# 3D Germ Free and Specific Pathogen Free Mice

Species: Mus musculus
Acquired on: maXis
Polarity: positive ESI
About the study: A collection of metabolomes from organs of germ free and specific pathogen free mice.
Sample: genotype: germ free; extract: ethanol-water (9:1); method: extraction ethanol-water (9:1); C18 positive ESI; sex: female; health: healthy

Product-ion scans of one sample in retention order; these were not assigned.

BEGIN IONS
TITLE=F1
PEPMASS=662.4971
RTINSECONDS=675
662.4953 100
615.4709 7
606.3127 7
593.2657 7
552.3714 7
551.3705 7
551.3203 8
550.4431 10
550.3661 25
495.3560 8
495.2764 7
475.3261 7
473.2525 7
429.1206 7
425.1315 7
420.3137 13
413.1224 8
394.3470 7
384.9495 7
377.7990 8
373.2343 9
357.1401 8
338.1689 15
337.1023 7
282.7349 8
280.1604 7
254.9966 10
242.2845 8
193.1252 8
184.8877 10
166.9076 7
163.0016 8
158.9740 8
151.1505 13
132.9902 7
111.0557 7
END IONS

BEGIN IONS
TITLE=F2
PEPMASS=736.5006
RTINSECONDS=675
736.5056 100
734.5692 35
734.5075 39
733.9915 32
733.6817 33
733.5384 44
733.4860 91
691.5890 28
621.3535 39
503.3315 35
493.2832 33
491.0870 28
483.3776 28
475.3435 27
439.1478 31
391.2819 28
369.2274 56
362.9336 28
362.8995 29
306.2020 30
297.0947 28
295.1962 28
295.1381 26
283.1213 26
264.8621 31
257.1059 31
251.0978 28
240.0957 38
239.0963 56
233.0847 27
229.0903 28
222.0805 26
216.9355 33
190.0629 32
184.0468 35
181.1138 31
END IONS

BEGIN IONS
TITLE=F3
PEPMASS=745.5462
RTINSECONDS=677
745.5513 100
743.5053 36
742.5172 50
709.3819 25
705.4113 26
658.4550 27
632.4199 32
589.3503 33
561.0431 27
555.3650 28
539.3023 25
460.2700 28
452.7863 28
452.2831 35
444.3535 24
408.8788 25
393.1833 25
391.2936 24
371.2155 26
355.1968 28
342.2202 24
340.7839 33
340.3914 28
321.2099 26
312.1930 30
303.0794 27
238.1530 27
235.1612 32
234.1444 26
223.0947 32
216.9304 26
203.1270 32
200.1182 28
176.0720 26
137.0156 28
120.0624 24
END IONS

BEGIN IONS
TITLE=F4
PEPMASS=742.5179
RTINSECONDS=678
742.5250 100
740.5946 33
699.4159 38
680.9864 36
633.4626 36
632.4135 34
616.4822 41
573.1854 39
557.5126 35
525.8430 38
475.2784 34
425.2339 42
411.0039 35
405.3242 33
394.2444 45
391.2740 57
361.2655 33
309.1308 52
308.1463 36
297.2489 38
295.1962 33
288.1249 33
261.1790 33
244.1662 41
234.1510 35
222.1604 37
215.1737 73
203.1241 33
200.1210 33
190.9047 33
165.1020 48
157.1298 33
135.1236 33
93.8590 35
87.0511 33
81.0194 53
END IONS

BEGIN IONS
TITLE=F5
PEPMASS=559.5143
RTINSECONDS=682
559.5126 100
557.5441 19
557.4479 31
557.2391 18
556.3802 20
538.2024 25
536.8658 27
516.9810 22
513.4751 19
513.3760 24
499.3930 19
496.3459 25
492.3107 20
445.9710 20
441.2817 19
395.2423 18
371.1788 19
370.3469 27
353.7922 20
341.1829 23
335.2534 21
333.2726 22
309.2451 40
303.8680 24
282.0926 30
280.9419 20
260.3275 19
258.9982 21
253.1834 24
243.8456 19
226.9434 21
220.9584 20
200.9535 22
162.0508 22
158.9985 34
148.9816 21
END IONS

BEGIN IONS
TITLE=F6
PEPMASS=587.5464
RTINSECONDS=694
587.5471 100
585.4551 11
585.4080 13
585.1569 12
549.0005 10
543.4349 8
531.4762 10
523.4094 9
518.2061 10
454.8552 8
454.3381 9
450.3007 11
442.1921 10
422.8824 8
383.0586 9
361.1393 13
359.1813 9
301.1709 13
285.1386 11
283.2787 10
283.1835 12
282.8172 13
271.0449 9
261.1811 8
258.9468 9
248.9625 10
243.0576 9
242.8593 9
215.0678 9
201.0294 9
197.0899 11
177.0168 8
165.1626 9
163.0009 8
120.9981 10
96.9297 11
END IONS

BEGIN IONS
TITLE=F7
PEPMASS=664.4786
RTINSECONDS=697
664.4754 26
662.4716 57
661.5948 18
661.5477 26
661.4664 100
660.5057 15
603.4476 25
602.4469 19
601.4515 21
550.4616 15
549.3776 16
536.9919 15
489.3458 14
434.3081 17
431.0250 16
404.8251 14
393.0177 15
384.1464 14
377.1889 21
346.3474 20
342.2128 14
298.2195 16
281.1560 15
276.0927 18
243.0926 14
237.1540 18
227.0934 15
225.0779 52
217.1170 19
208.0806 18
190.0671 17
183.0987 15
165.1046 16
151.0796 19
113.1391 15
112.0866 16
END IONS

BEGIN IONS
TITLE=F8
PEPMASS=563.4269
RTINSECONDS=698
563.4274 100
561.5103 12
561.3863 40
561.3247 37
560.5236 11
560.3976 11
531.5823 10
516.3260 35
515.3116 22
493.3877 19
367.1939 10
340.1814 12
339.1794 10
337.1634 13
329.2027 10
312.7929 11
310.3121 17
309.3431 9
283.2842 12
245.8363 9
227.2202 13
226.9495 10
225.0400 11
213.0120 10
209.1221 10
186.0959 10
182.9046 12
175.0391 11
167.1383 10
163.0088 11
153.1680 11
135.0054 11
115.0837 11
94.0842 12
90.9831 10
82.9538 10
END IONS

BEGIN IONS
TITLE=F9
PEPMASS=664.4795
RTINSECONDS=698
664.4816 19
662.4681 64
661.5616 13
661.4623 100
660.6380 10
603.4529 11
601.4457 12
550.3579 11
549.3387 13
491.3220 10
490.3170 16
489.3201 15
489.1755 10
453.9995 12
433.1022 11
386.9791 11
377.2131 11
373.2447 12
365.2272 11
365.1589 12
352.0819 11
312.9933 12
297.2069 11
267.2688 12
265.0862 15
231.0917 10
226.0857 21
225.0772 45
218.9862 11
218.9244 12
207.0677 10
200.1232 10
174.9391 10
161.0655 10
104.9683 12
90.9812 12
END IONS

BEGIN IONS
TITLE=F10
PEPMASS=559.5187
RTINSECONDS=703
559.5172 100
557.4970 20
557.4380 20
529.1924 14
527.1869 15
520.0862 17
518.3243 13
515.3282 19
514.4801 14
513.4796 17
503.2876 15
485.2747 15
451.5252 15
449.2856 22
403.7966 15
392.9693 18
371.2349 20
356.6658 15
354.0315 15
349.8214 12
336.3061 16
329.2135 15
302.8916 15
285.8140 15
258.0075 15
255.0656 12
226.9554 26
225.0310 13
216.9202 24
201.1452 18
176.9562 13
165.9275 15
165.1628 13
158.9710 13
156.0150 16
140.0354 18
END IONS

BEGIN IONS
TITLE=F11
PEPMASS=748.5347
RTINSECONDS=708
748.5330 100
744.5012 19
731.6837 17
689.5177 20
688.5157 26
685.0422 14
667.5221 14
665.3730 14
660.5363 15
626.7250 16
577.3749 16
493.3482 18
485.0430 18
481.2679 18
422.2352 16
418.0938 15
410.2416 16
392.8987 16
369.2540 14
357.1543 15
341.2199 18
325.2117 15
301.1818 16
268.9941 17
228.0882 15
224.9805 16
219.0658 19
218.9225 19
217.0814 15
186.1259 16
185.1153 17
175.1365 14
171.0595 18
157.1294 19
118.0236 15
96.9357 19
END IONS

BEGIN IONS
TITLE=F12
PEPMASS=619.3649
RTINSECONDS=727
619.3622 100
617.4517 16
616.5720 25
616.4448 13
615.5715 17
575.4692 15
573.3566 17
565.4136 13
555.9762 13
505.1079 13
497.0318 13
426.1588 12
424.3961 15
421.2309 15
393.2592 12
380.7432 14
371.2305 17
357.1439 18
342.2260 12
337.9260 13
322.2067 13
315.2017 13
296.0218 17
286.8260 13
255.2272 14
254.9446 12
249.1538 13
231.0732 19
226.9519 27
217.9252 15
205.1082 13
181.9565 12
158.9707 14
148.9851 13
122.1068 14
87.9823 15
END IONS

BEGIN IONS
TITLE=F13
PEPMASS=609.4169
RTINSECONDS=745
609.4148 100
606.6937 12
606.4109 12
588.4197 15
588.3782 12
551.4279 14
506.4249 13
477.8824 15
458.6596 12
439.2313 14
436.3490 14
423.0093 15
391.1012 13
387.1447 18
381.2302 13
373.0233 14
367.3323 12
354.1264 14
336.1725 18
332.9184 15
311.3367 14
309.1414 13
301.1585 16
288.9659 12
282.3107 20
276.9292 13
274.9678 16
239.1235 15
216.9268 16
210.1878 16
185.8906 16
165.0383 15
148.9946 15
148.9325 13
135.0059 13
134.0215 15
END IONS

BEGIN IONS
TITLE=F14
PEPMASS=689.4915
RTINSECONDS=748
689.4952 100
687.5552 16
687.4288 19
686.4415 18
673.9206 12
656.9682 12
577.3605 25
577.2396 12
495.9377 13
487.2463 12
429.1225 12
428.3323 12
419.0443 18
418.8083 11
416.1074 11
382.9533 13
374.3508 13
360.0518 10
343.2195 19
319.1560 11
285.8068 10
280.9981 10
254.8335 10
242.2894 15
237.1774 12
227.9593 10
226.9497 15
217.9251 13
210.9856 16
208.2201 11
179.1148 10
177.1198 10
158.9657 13
132.9919 13
118.9840 13
87.0526 14
END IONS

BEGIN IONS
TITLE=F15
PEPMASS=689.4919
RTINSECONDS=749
689.4926 100
687.4713 6
654.9811 7
646.0074 6
605.3836 8
579.3513 7
577.4118 6
577.3636 40
571.9920 9
533.3690 9
518.3448 9
488.8877 8
483.3785 6
466.2566 7
465.2291 7
450.3162 7
420.8765 7
415.3486 6
360.9455 7
352.8865 11
343.2187 7
284.9062 6
265.1466 8
263.9826 8
249.9288 7
245.0785 6
226.9472 13
224.9645 7
219.2089 7
216.9226 10
214.9972 8
167.9841 8
158.9703 7
125.1386 7
99.0860 8
87.0542 7
END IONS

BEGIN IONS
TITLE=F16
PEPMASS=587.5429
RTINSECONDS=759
587.5482 100
585.6241 9
585.5192 8
584.6528 9
584.4990 9
584.3404 10
573.0456 10
554.0898 10
530.4279 11
485.3755 10
455.1475 11
446.3196 10
408.9861 10
408.8896 9
396.1083 10
393.0797 8
373.2600 9
353.2466 10
323.0142 11
315.1952 11
300.8126 8
295.1577 8
281.8356 9
258.9215 8
257.2673 10
256.8243 9
244.8462 9
226.9593 10
216.9144 10
200.9564 12
198.8654 10
197.0851 9
187.0381 10
123.0842 13
120.9894 12
80.9601 9
END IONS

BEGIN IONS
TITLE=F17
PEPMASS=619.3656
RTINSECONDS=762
619.3630 100
617.5837 23
617.4658 9
617.4161 10
617.3581 9
617.2840 9
616.3673 12
615.5814 9
573.3447 14
569.1918 9
560.5178 9
533.3656 11
510.5759 9
483.0737 10
429.1308 12
427.0209 14
411.0059 11
393.2051 11
381.0573 11
366.9951 12
347.0305 11
346.1794 10
329.2346 13
303.1956 10
301.1672 15
288.9373 10
284.9740 12
283.1648 11
278.9176 11
256.1235 12
220.9640 9
190.9783 16
177.1172 11
151.0813 13
120.9914 12
107.9809 12
END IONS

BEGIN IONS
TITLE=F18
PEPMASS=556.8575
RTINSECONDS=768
554.4175 74
554.3524 64
553.8338 54
524.3110 50
519.0080 50
512.3993 53
491.1428 52
437.1908 63
422.9934 48
421.2413 70
407.6967 55
399.0295 50
389.1995 54
384.8625 60
376.8749 58
349.1377 52
339.1116 70
324.9069 57
311.1428 60
271.1238 57
270.9766 58
266.0419 49
259.0143 54
241.0107 54
227.0004 52
226.9552 100
218.9274 82
216.9255 92
205.0858 48
204.1390 63
192.0350 47
184.8939 58
177.1149 47
135.0054 50
100.1217 54
87.0546 50
END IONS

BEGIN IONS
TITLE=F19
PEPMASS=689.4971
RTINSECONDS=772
689.5003 100
686.4462 22
662.5054 12
661.9427 11
630.5135 12
621.3229 10
579.3875 16
578.3777 17
577.3751 24
560.4963 10
465.2425 16
465.0052 11
464.7968 10
427.1909 12
421.1115 11
415.1404 12
406.7147 11
387.0384 10
386.8742 10
371.2050 13
369.1512 12
368.8878 10
289.9427 10
282.2534 10
280.8992 10
249.1170 10
242.2800 19
241.0743 16
226.9555 11
216.9278 17
206.0210 10
151.0792 10
150.9353 11
99.0510 12
87.0492 12
68.9373 11
END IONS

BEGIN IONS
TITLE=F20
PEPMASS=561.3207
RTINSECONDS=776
561.3209 62
559.5117 100
559.3748 68
559.0350 14
558.5040 12
532.3869 11
526.2950 12
516.3147 11
515.3218 18
499.3643 12
486.8284 12
477.2748 14
437.1847 12
427.3157 11
401.2266 11
395.2802 11
342.9720 13
312.9744 11
305.0321 14
297.0445 12
286.8320 14
282.2817 15
274.1060 12
265.0818 11
216.9163 11
206.8965 12
204.9881 12
202.8960 16
197.1248 11
184.8877 12
168.0820 16
158.9638 12
123.1212 13
107.9760 11
94.0452 15
90.9884 13
END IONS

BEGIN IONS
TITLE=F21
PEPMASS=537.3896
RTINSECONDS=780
537.3889 100
535.3477 8
535.3134 7
534.4007 10
518.3115 7
471.7999 7
471.3424 7
469.0320 7
426.7908 7
410.2544 6
372.1626 8
369.2089 13
363.7899 10
324.0451 9
319.7867 7
318.7867 7
315.1787 8
301.1656 8
299.3088 8
283.2803 7
282.2793 18
275.1296 6
274.9466 9
256.2621 9
250.9283 8
236.1425 7
236.0600 6
235.1294 6
216.9245 9
177.0823 9
176.0781 8
158.9673 12
103.0499 8
102.1018 10
90.9855 11
82.9568 7
END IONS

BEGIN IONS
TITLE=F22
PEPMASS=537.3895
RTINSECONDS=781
537.3878 100
535.3278 3
512.3768 3
415.8087 3
409.7951 3
369.1960 5
367.1451 3
354.9942 3
354.8098 3
327.2081 3
326.8058 3
318.7947 4
318.7715 3
310.2991 3
301.1756 3
282.2770 4
281.2995 3
280.8663 3
274.2661 3
261.1503 3
254.8953 3
245.0805 3
241.0425 3
230.1057 3
219.0990 3
216.9213 4
190.9468 4
174.0240 4
167.1728 3
163.0099 3
161.0995 3
155.0915 3
142.1023 3
107.9698 3
97.1091 3
90.9842 4
END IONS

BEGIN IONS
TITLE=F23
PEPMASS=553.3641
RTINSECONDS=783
553.3593 41
551.7193 9
551.6345 35
551.3365 21
551.2571 9
550.6237 100
549.4105 10
519.2881 11
517.2381 14
498.3890 11
485.3091 8
427.1814 13
421.2366 13
393.2210 19
347.2529 9
343.2234 9
327.1975 13
325.2254 11
321.1408 10
313.1942 10
301.1674 8
296.3230 10
283.0713 13
280.1392 9
270.9663 12
247.1186 9
242.2865 9
226.1025 11
203.1261 9
184.8870 11
162.0557 13
161.0174 11
158.9783 10
148.9900 9
101.0667 9
89.0745 12
END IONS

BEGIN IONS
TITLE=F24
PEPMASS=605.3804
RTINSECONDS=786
603.4045 32
603.2803 7
602.6311 8
602.5677 8
602.4847 6
599.0400 5
561.4750 5
556.5448 4
549.4489 7
541.3156 6
540.7792 5
539.4006 11
538.4016 25
538.1890 5
537.3932 100
523.3286 9
489.2330 6
483.8136 7
471.3462 8
462.9468 6
459.3141 7
429.0001 7
352.7986 10
346.2283 8
344.4035 8
344.2339 6
330.2533 9
313.1975 5
311.1254 6
259.1328 5
244.0818 5
171.1063 12
87.9844 6
END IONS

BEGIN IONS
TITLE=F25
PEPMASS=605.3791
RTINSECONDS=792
603.5428 6
603.4080 9
545.3828 4
544.9836 3
540.3926 5
539.4846 4
539.3983 17
539.2261 3
538.5247 3
538.3969 36
537.9758 3
537.3939 100
529.2192 3
517.3692 3
416.8500 4
413.2296 5
377.9557 4
369.2077 5
369.1615 3
352.8021 3
343.1828 3
332.8986 3
283.1716 5
281.8886 5
266.9034 4
226.9506 4
216.9226 4
208.0481 5
203.1289 4
200.9527 7
196.9970 4
158.9708 8
148.9827 3
130.1602 6
125.0100 5
96.0842 4
END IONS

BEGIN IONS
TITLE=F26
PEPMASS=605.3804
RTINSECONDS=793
603.4745 6
603.4030 9
602.4104 5
540.3930 9
539.4739 5
539.3884 18
538.4791 8
538.3917 32
537.4942 6
537.3941 100
520.2897 5
491.3007 5
446.8021 6
420.8084 5
416.2415 6
416.1320 8
404.9074 5
404.7794 6
385.7399 7
368.8713 5
341.1862 6
336.9257 14
324.3226 5
323.1317 5
312.8347 5
310.9215 7
300.9018 5
266.9014 6
264.9241 5
228.9539 5
200.9564 6
185.0343 7
182.8990 7
158.9675 6
124.0917 5
122.8703 5
END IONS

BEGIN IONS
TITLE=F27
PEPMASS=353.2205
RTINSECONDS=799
297.3062 10
295.1644 8
293.1325 13
293.0032 8
278.1402 8
265.1314 7
254.9291 6
249.2232 7
237.1134 8
231.1497 34
230.8952 8
230.8681 6
230.2493 4
230.1411 100
220.8402 5
212.0643 11
204.8695 7
198.8906 13
198.1064 9
190.0924 11
184.0084 8
183.1143 6
169.1125 9
168.9600 8
149.0985 32
148.1192 9
148.0915 82
124.1184 13
124.0949 20
115.9660 8
60.9736 7
END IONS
